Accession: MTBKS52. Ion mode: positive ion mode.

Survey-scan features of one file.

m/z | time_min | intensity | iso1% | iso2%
967.449 | 14.47 | 4.1e1 | - | -
502.692 | 14.47 | 1.8e1 | - | -
352.305 | 14.48 | 5.1e1 | - | -
542.149 | 14.48 | 4.4e1 | - | -
578.159 | 14.48 | 3.4e1 | - | -
723.390 | 14.48 | 2.0e1 | - | -
550.495 | 14.48 | 1.6e1 | - | -
144.981 | 14.48 | 1.4e1 | - | -
184.987 | 14.49 | 5.4e1 | - | -
988.431 | 14.49 | 4.1e1 | - | -
527.202 | 14.49 | 2.8e1 | - | -
948.460 | 14.49 | 2.0e1 | - | -
686.093 | 14.49 | 1.6e1 | - | -
1077.277 | 14.49 | 1.4e1 | - | -
508.460 | 14.49 | 1.4e1 | - | -
312.248 | 14.49 | 7.4e1 | - | -
467.242 | 14.49 | 7.2e1 | - | -
536.152 | 14.49 | 3.5e1 | - | -
484.246 | 14.49 | 3.1e1 | - | -
578.530 | 14.49 | 1.9e1 | - | -
759.436 | 14.50 | 2.1e1 | - | -
1025.374 | 14.50 | 2.1e1 | - | -
492.429 | 14.50 | 1.8e1 | - | -
524.481 | 14.50 | 1.8e1 | - | -
686.075 | 14.50 | 1.6e1 | - | -
512.206 | 14.52 | 4.7e1 | - | -
503.185 | 14.52 | 3.1e1 | - | -
564.501 | 14.52 | 1.5e1 | - | -
532.463 | 14.53 | 1.5e1 | - | -
512.194 | 14.54 | 4.2e1 | - | -
758.455 | 14.54 | 3.0e1 | - | -
705.392 | 14.54 | 2.9e1 | - | -
780.248 | 14.54 | 2.3e1 | - | -
1043.348 | 14.54 | 1.9e1 | - | -
540.649 | 14.54 | 1.9e1 | - | -
100.014 | 14.54 | 1.5e1 | - | -
758.442 | 14.54 | 3.6e1 | - | -
620.564 | 14.54 | 1.7e1 | - | -
988.442 | 14.55 | 5.0e1 | 80 | -
270.588 | 14.55 | 5.0e1 | - | -
723.404 | 14.55 | 2.1e1 | - | -
482.439 | 14.55 | 1.4e1 | - | -
243.877 | 14.56 | 4.0e1 | - | -
536.157 | 14.56 | 2.8e1 | - | -
640.096 | 14.56 | 1.5e1 | - | -
290.599 | 14.57 | 6.0e1 | - | -
502.196 | 14.57 | 4.9e1 | - | -
494.450 | 14.57 | 2.0e1 | - | -
636.589 | 14.57 | 1.7e1 | 41 | -
521.192 | 14.57 | 1.7e1 | - | -
300.969 | 14.57 | 1.4e1 | - | -
312.252 | 14.58 | 6.7e1 | - | -
269.089 | 14.58 | 2.3e1 | - | -
1009.433 | 14.58 | 2.1e1 | - | -
594.550 | 14.58 | 1.6e1 | - | -
337.263 | 14.58 | 1.5e1 | - | -
947.454 | 14.59 | 3.8e1 | - | -
1024.377 | 14.59 | 2.8e1 | - | -
272.079 | 14.59 | 2.1e1 | - | -
504.195 | 14.59 | 1.4e1 | - | -
467.237 | 14.60 | 7.9e1 | - | -
1022.361 | 14.60 | 3.9e1 | - | -
141.000 | 14.60 | 3.6e1 | - | -
484.235 | 14.60 | 2.5e1 | - | -
508.451 | 14.60 | 1.9e1 | - | -
539.653 | 14.60 | 1.9e1 | - | -
184.985 | 14.60 | 6.2e1 | - | -
511.194 | 14.60 | 5.1e1 | 62 | -
100.015 | 14.60 | 1.7e1 | - | -
536.485 | 14.60 | 1.7e1 | - | -
1503.591 | 14.60 | 1.4e1 | - | -
554.528 | 14.60 | 1.4e1 | - | -
449.233 | 14.61 | 7.2e1 | - | -
302.970 | 14.61 | 5.5e1 | - | -
352.309 | 14.61 | 4.4e1 | - | -
503.193 | 14.61 | 3.2e1 | - | -
580.176 | 14.61 | 2.3e1 | - | -
312.247 | 14.62 | 7.9e1 | - | -
269.084 | 14.63 | 2.3e1 | - | -
637.594 | 14.63 | 1.7e1 | - | -
610.579 | 14.63 | 1.7e1 | - | -
1021.370 | 14.64 | 6.7e1 | - | -
668.305 | 14.64 | 6.0e1 | - | -
143.960 | 14.64 | 4.7e1 | - | -
186.978 | 14.64 | 3.2e1 | - | -
101.073 | 14.64 | 2.8e1 | - | -
830.331 | 14.64 | 2.1e1 | - | -
634.591 | 14.64 | 2.0e1 | - | -
1043.343 | 14.64 | 1.8e1 | - | -
353.303 | 14.64 | 1.6e1 | - | -
724.326 | 14.65 | 6.9e1 | - | -
367.604 | 14.65 | 5.2e1 | - | -
1101.445 | 14.65 | 5.0e1 | - | -
780.224 | 14.65 | 4.6e1 | - | -
588.702 | 14.65 | 3.7e1 | - | -
113.017 | 14.65 | 2.7e1 | - | -
1019.385 | 14.65 | 2.2e1 | - | -
1027.381 | 14.65 | 1.4e1 | - | -
636.255 | 14.65 | 6.5e1 | - | -
1318.534 | 14.65 | 5.3e1 | - | -
